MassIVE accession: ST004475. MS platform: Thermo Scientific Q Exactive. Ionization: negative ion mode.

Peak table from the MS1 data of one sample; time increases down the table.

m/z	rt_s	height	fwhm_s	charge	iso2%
165.067	267	3.7e4	26	-	-
417.213	267	3.4e4	6	-	-
333.192	267	3.3e4	7	-	-
235.119	267	3.3e4	17	-	-
141.030	267	3.2e4	22	-	-
229.144	267	3.0e4	7	-	-
239.129	267	3.0e4	42	-	-
438.198	267	2.9e4	22	-	-
159.887	267	1.7e5	13	-	-
82.041	267	8.2e4	180	-	-
139.015	267	5.8e4	25	-	-
319.140	267	3.8e4	12	-	-
80.965	267	2.9e4	6	-	-
119.934	268	4.7e4	31	-	-
222.096	268	3.5e4	15	-	-
163.988	268	3.0e4	89	-	-
207.990	268	2.9e4	19	-	-
148.907	268	1.6e5	11	-	-
257.103	268	3.4e4	20	-	-
123.964	270	1.9e5	3	-	-
116.032	270	1.1e5	4	-	-
103.025	270	7.0e4	41	-	-
101.981	270	4.3e4	39	-	-
141.071	271	2.9e5	2	-	-
148.906	271	1.5e5	5	-	-
179.919	272	5.9e4	58	-	-
127.051	272	2.9e4	14	-	-
123.045	272	2.8e4	40	-	-
514.673	273	5.2e4	13	-	-
118.030	273	3.4e4	66	-	-
140.963	273	3.1e5	5	-	-
182.921	274	7.7e4	11	-	-
310.997	274	3.6e4	20	-	-
148.970	274	2.8e4	25	-	-
288.014	275	7.1e4	53	-	-
328.006	275	2.8e4	29	-	-
353.007	275	2.8e4	14	-	-
311.975	276	4.9e4	49	-	-
203.930	276	3.9e4	39	-	-
515.174	276	2.8e4	9	-	-
105.955	277	4.8e4	6	-	-
141.071	277	2.6e5	4	-	-
124.052	277	1.4e5	7	-	-
182.922	277	1.3e5	14	-	-
376.968	277	2.8e4	17	-	-
148.906	278	1.3e5	5	-	-
140.964	279	3.1e5	13	-	-
123.963	279	1.7e5	4	-	-
525.665	279	7.0e4	14	2	-
124.052	280	1.8e5	6	-	-
118.970	280	2.8e4	11	-	-
123.964	281	1.3e5	7	-	-
116.032	281	6.2e4	8	-	-
105.955	281	5.5e4	4	-	-
197.808	281	2.8e4	3	-	-
114.936	282	1.4e5	6	-	-
123.989	282	4.5e4	54	-	-
140.963	282	2.4e5	3	-	-
141.071	283	3.1e5	11	-	-
222.135	283	1.6e5	8	-	-
168.013	283	4.3e4	37	-	-
269.964	283	3.5e4	23	-	-
83.050	283	2.9e4	8	-	-
513.665	285	5.6e4	11	2	-
524.657	285	2.9e4	11	-	-
187.107	285	2.8e4	40	-	-
160.936	286	2.6e5	59	-	-
501.665	286	5.5e4	14	2	-
161.936	286	3.1e4	52	-	-
114.936	287	1.3e5	6	-	-
83.001	289	3.3e4	6	-	-
116.032	289	3.1e4	5	-	-
83.050	290	2.9e4	5	-	-
204.971	292	6.5e4	11	-	-
128.072	294	3.0e4	37	-	-
140.963	294	3.1e5	10	1	-
114.936	294	1.2e5	6	-	-
120.987	294	3.5e4	19	-	-
158.072	299	3.2e4	45	-	-
103.024	299	4.0e4	2	-	-
114.936	300	1.3e5	5	-	-
148.906	302	1.2e5	5	-	-
271.228	302	3.9e4	113	-	-
204.971	302	6.5e4	4	-	-
293.176	305	1.4e5	34	1	-
213.015	305	6.6e4	40	-	-
261.067	305	2.8e4	26	-	-
274.068	306	3.4e4	18	-	-
184.997	306	3.3e4	4	-	-
120.988	306	3.1e4	4	-	-
255.197	306	3.0e4	43	-	-
246.056	306	2.9e4	25	-	-
171.958	307	2.3e5	65	-	-
182.922	307	1.8e5	30	-	-
148.907	307	1.3e5	27	-	-
173.956	307	1.1e5	62	-	-
157.871	307	9.5e4	41	-	-
184.919	307	8.1e4	45	-	-
204.971	307	8.0e4	5	-	-
105.955	307	6.4e4	12	-	-
185.157	307	4.7e4	21	-	-
131.045	307	4.2e4	20	-	-
248.197	307	3.1e4	20	-	-
351.166	307	2.9e4	13	-	-
143.023	308	1.1e5	26	-	-
213.150	308	7.6e4	29	-	-
156.027	308	4.7e4	23	-	-
229.145	308	3.1e4	31	-	-
409.104	308	3.1e4	22	-	-
475.133	308	2.8e4	20	-	-
184.073	308	2.0e5	19	-	-
242.052	308	1.4e5	21	-	-
154.062	308	1.3e5	20	-	-
371.160	308	1.2e5	14	-	-
159.939	308	8.0e4	58	-	-
244.094	308	5.6e4	20	-	-
267.079	308	5.1e4	23	-	-
378.142	308	4.6e4	11	-	-
179.056	309	2.1e5	22	-	-
242.176	309	2.0e5	10	1	-
187.072	309	5.8e4	11	-	-
75.000	309	4.5e4	20	-	-
257.140	309	4.3e4	33	-	-
103.024	309	3.9e4	10	-	-
213.113	309	3.4e4	29	-	-
148.052	309	3.0e4	15	-	-
365.182	309	2.9e4	15	-	-
136.052	309	1.8e5	23	-	-
182.922	309	1.5e5	5	-	-
134.815	309	2.9e4	22	-	-
89.043	310	1.0e5	20	-	-
250.076	310	6.0e4	19	-	-
100.031	310	4.7e4	22	-	-
247.102	310	3.1e4	15	-	-
227.093	310	2.8e4	57	-	-
212.835	310	2.8e4	24	-	-
131.035	311	2.5e5	25	-	-
90.019	311	1.6e5	25	-	-
247.069	311	1.3e5	21	-	-
289.050	311	9.2e4	28	-	-
195.077	311	7.2e4	5	-	-
134.916	311	2.8e4	10	-	-
378.149	311	1.6e5	9	-	-
211.073	311	1.5e5	22	-	-
113.025	311	1.3e5	56	-	-
115.004	311	9.4e4	15	-	-
118.970	311	9.2e4	16	-	-
373.126	311	6.5e4	11	-	-
187.080	311	6.5e4	18	-	-
83.001	311	6.4e4	8	-	-
145.014	311	5.1e4	26	-	-
267.999	311	5.1e4	11	-	-
210.076	311	3.7e4	24	-	-
144.992	311	3.3e4	25	-	-
166.062	311	3.2e4	26	-	-
288.054	311	2.9e4	22	-	-
331.097	311	2.9e4	13	-	-
179.038	312	2.1e5	8	-	-
136.862	312	1.5e5	71	-	-
96.970	312	1.4e5	24	-	-
131.091	312	9.0e4	23	-	-
327.101	312	8.4e4	23	-	-
215.033	312	6.6e4	10	-	-
239.077	312	6.0e4	20	-	-
220.050	312	5.9e4	10	-	-
184.995	312	4.9e4	17	-	-
123.858	312	4.8e4	14	-	-
485.634	312	4.3e4	5	-	-
223.799	312	3.5e4	26	-	-
225.027	312	3.2e4	24	-	-
116.973	312	2.9e5	17	-	-
197.808	312	4.0e4	12	-	-
221.801	312	3.9e4	25	-	-
134.895	312	3.8e4	20	-	-
195.811	312	3.5e4	12	-	-
76.012	312	3.3e4	38	-	-
118.023	313	4.7e4	24	-	-
161.046	314	1.2e5	29	-	-
88.004	314	9.9e4	27	-	-
147.030	314	6.9e4	26	-	-
169.051	314	4.1e4	30	-	-
77.015	314	3.2e4	42	-	-
177.040	314	3.2e4	26	-	-
216.099	314	2.9e4	8	-	-
114.936	314	2.4e5	21	-	-
116.935	314	1.2e5	29	-	-
387.026	314	4.5e4	40	-	-
183.061	314	4.1e4	22	-	-
473.634	314	4.1e4	7	-	-
186.077	314	3.5e4	42	-	-
195.051	315	2.1e5	26	-	-
144.030	315	3.0e4	28	-	-
192.959	315	3.0e4	14	-	-
129.006	315	2.9e4	17	-	-
138.860	315	1.0e5	38	-	-
125.018	316	3.3e4	10	-	-
84.009	316	2.9e4	68	-	-
305.023	317	1.4e5	40	-	-
182.921	317	1.1e5	5	-	-
236.971	317	9.0e4	30	-	-
220.996	317	6.2e4	29	-	-
83.050	317	4.7e4	11	-	-
163.908	317	4.0e4	25	-	-
231.124	317	3.6e4	27	-	-
160.061	317	3.2e4	26	-	-
116.036	317	1.0e5	26	-	-
224.023	317	4.7e4	26	-	-
149.046	317	3.2e4	27	-	-
166.984	317	2.9e4	33	-	-
215.129	317	2.8e4	34	-	-
158.082	318	4.9e4	27	-	-
125.043	318	3.0e4	57	-	-
199.009	318	3.0e4	15	-	-
314.946	318	7.2e4	30	-	-
83.001	318	7.1e4	13	-	-
133.014	318	4.4e4	26	-	-
83.050	318	3.4e4	9	-	-
217.108	319	7.6e4	27	-	-
130.051	319	6.4e4	26	-	-
157.872	320	1.8e5	64	-	-
175.061	320	1.3e5	27	-	-
233.103	320	1.0e5	82	-	-
159.869	320	7.4e4	64	-	-
162.982	320	2.8e4	12	-	-
140.072	320	2.8e4	21	-	-
182.922	320	1.3e5	5	-	-
83.049	320	6.9e4	25	-	-
121.072	320	3.7e4	61	-	-
123.946	321	4.7e4	26	-	-
125.945	321	3.3e4	23	-	-
162.020	321	3.0e4	13	-	-
365.032	321	2.7e4	21	-	-
105.955	321	6.4e4	8	-	-
102.056	321	6.1e4	22	-	-
78.959	321	3.0e4	23	-	-
253.086	322	7.5e4	14	-	-
143.991	323	2.8e5	18	-	-
203.023	323	1.7e5	41	-	-
145.971	323	3.2e4	17	-	-
338.999	323	3.2e4	16	-	-
100.926	324	4.4e4	14	-	-
132.982	324	3.0e4	22	-	-
204.971	324	1.0e5	22	-	-
187.905	325	3.1e4	12	-	-
263.013	326	8.6e4	25	-	-
345.016	326	6.7e4	28	-	-
201.113	326	6.1e4	29	-	-
103.025	326	3.2e4	15	-	-
410.988	326	3.1e4	37	-	-
226.802	326	5.2e4	28	-	-
256.996	326	4.8e4	19	-	-
176.984	326	3.1e4	14	-	-
246.981	327	1.8e5	25	-	-
198.954	327	4.9e4	12	-	-
183.898	327	3.5e4	19	-	-
137.905	327	4.2e4	26	-	-
224.804	328	1.0e5	31	-	-
144.916	328	3.8e4	17	-	-
119.947	328	3.6e4	20	-	-
248.973	328	3.5e4	33	-	-
368.977	328	3.3e4	34	-	-
174.992	329	2.2e5	27	-	-
181.010	329	1.1e5	14	-	-
328.984	329	8.9e4	19	-	-
283.029	329	8.0e4	24	-	-
286.974	329	7.6e4	15	-	-
235.974	329	6.2e4	41	-	-
270.943	329	5.1e4	16	-	-
381.010	329	4.6e4	23	-	-
234.976	329	2.5e5	43	-	-
218.006	329	1.8e5	32	-	-
92.975	329	1.7e5	102	-	-
299.006	329	1.5e5	25	-	-
251.071	329	6.5e4	11	-	-
103.004	330	3.0e5	25	-	-
172.958	330	1.0e5	70	-	-
165.019	330	3.8e4	8	-	-
188.056	330	3.5e4	4	-	-
302.948	330	2.9e4	5	-	-
135.030	330	2.4e5	9	-	-
114.936	330	2.1e5	6	-	-
182.922	330	1.5e5	10	-	-
133.051	330	8.1e4	27	-	-
262.955	330	7.0e4	2	-	-
74.024	330	5.6e4	50	-	-
191.093	330	5.4e4	27	-	-
83.001	330	4.4e4	8	-	-
142.996	330	4.2e4	8	-	-
344.958	330	3.8e4	3	-	-
123.858	330	3.4e4	7	-	-
203.030	330	2.8e4	23	-	-
158.939	331	3.0e5	27	-	-
72.993	331	6.2e4	28	-	-
154.947	331	4.4e4	91	-	-
83.050	331	3.9e4	7	-	-
251.097	332	2.3e5	2	-	-
144.067	332	7.3e4	15	-	-
158.911	332	4.1e4	3	-	-
181.917	332	3.6e4	2	-	-
139.020	332	3.4e4	28	-	-
137.072	332	3.2e4	13	-	-
115.051	332	2.9e4	14	-	-
103.957	332	3.0e5	3	-	-
141.070	332	2.7e5	3	-	-
215.051	332	1.2e5	3	-	-
105.955	332	1.1e5	6	-	-
333.156	332	1.0e5	2	-	-
179.919	332	9.0e4	3	-	-
275.150	332	8.0e4	3	-	-
299.150	332	7.5e4	4	-	-
347.171	332	6.7e4	2	-	-
151.051	332	5.5e4	7	-	-
387.203	332	5.0e4	2	-	-
329.161	332	4.1e4	5	-	-
125.036	332	3.4e4	23	-	-
120.017	332	3.1e4	15	-	-
195.078	332	3.1e4	2	-	-
225.113	332	2.9e4	12	-	-
363.203	333	2.1e5	2	-	-
317.160	333	1.4e5	2	-	-
379.197	333	1.4e5	2	-	-
305.161	333	1.2e5	2	-	-
460.330	333	1.1e5	2	-	-
375.203	333	1.1e5	5	-	-
182.955	333	1.0e5	2	-	-
385.040	333	8.1e4	4	-	-
97.977	333	7.8e4	2	-	-
361.187	333	7.6e4	2	-	-
331.176	333	7.5e4	3	-	-
352.213	333	7.4e4	2	-	-
405.213	333	7.0e4	4	-	-
357.192	333	6.5e4	2	-	-
377.218	333	5.9e4	2	-	-
221.155	333	3.8e4	4	-	-
379.234	333	3.5e4	2	-	-
394.936	333	3.0e4	2	-	-
191.108	333	2.8e4	13	-	-
294.960	333	8.5e4	15	-	-
352.030	333	7.0e4	2	-	-
120.038	333	3.9e4	30	-	-
435.951	334	1.5e5	7	-	-
516.951	334	1.0e5	3	-	-
688.809	334	9.7e4	6	-	-
94.972	334	6.4e4	65	-	-
436.906	334	6.1e4	5	-	-
332.953	334	4.0e4	2	-	-
412.957	334	2.0e5	7	1	-
134.944	334	1.4e5	7	-	-
312.933	334	1.3e5	7	-	-
490.914	334	7.3e4	11	-	-
533.928	334	7.3e4	6	-	-
139.976	334	7.2e4	7	-	-
409.915	334	6.6e4	5	-	-
114.980	334	6.6e4	14	-	-
355.920	334	5.9e4	3	-	-
730.878	334	4.2e4	4	-	-
650.871	334	3.9e4	6	-	-
339.973	334	3.7e4	5	-	-
158.058	335	1.7e5	8	-	-
353.158	335	1.2e5	6	-	-
258.964	335	7.0e4	5	-	-
786.785	335	7.0e4	5	-	-
608.910	335	5.0e4	4	-	-
451.229	335	4.6e4	5	-	-
171.006	335	4.2e4	4	-	-
160.993	336	2.2e5	6	-	-
356.941	336	2.1e5	6	-	-
630.902	336	1.9e5	7	1	50
299.002	336	1.7e5	9	-	-
410.909	336	1.6e5	5	-	-
510.934	336	9.8e4	6	-	-
396.979	336	9.0e4	7	-	-
552.876	336	8.8e4	4	-	-
842.829	336	7.8e4	5	-	-
844.827	336	6.1e4	3	-	-
145.969	336	6.0e4	3	-	-
172.986	336	5.4e4	6	-	-
328.901	336	4.9e4	5	-	-
152.047	336	3.9e4	6	-	-
506.888	336	3.2e5	5	1	35
436.946	336	3.2e5	6	-	-
314.980	336	2.6e5	9	1	8
744.853	336	2.3e5	5	1	50
686.811	336	2.0e5	5	-	-
452.902	336	1.9e5	5	1	36
550.879	336	1.9e5	5	-	-
454.918	336	1.8e5	5	-	-
648.856	336	1.7e5	5	-	-
534.922	336	1.6e5	6	-	-
784.787	336	1.4e5	5	-	-
219.007	336	1.3e5	9	-	-
352.734	336	1.3e5	6	-	-
239.997	336	1.2e5	11	1	-
338.929	336	1.2e5	5	-	-
552.894	336	1.1e5	5	-	-
158.970	336	1.0e5	15	-	-
240.952	336	1.0e5	6	-	-
354.924	336	9.2e4	6	-	-
650.853	336	6.6e4	5	-	-
590.832	336	6.4e4	4	-	-
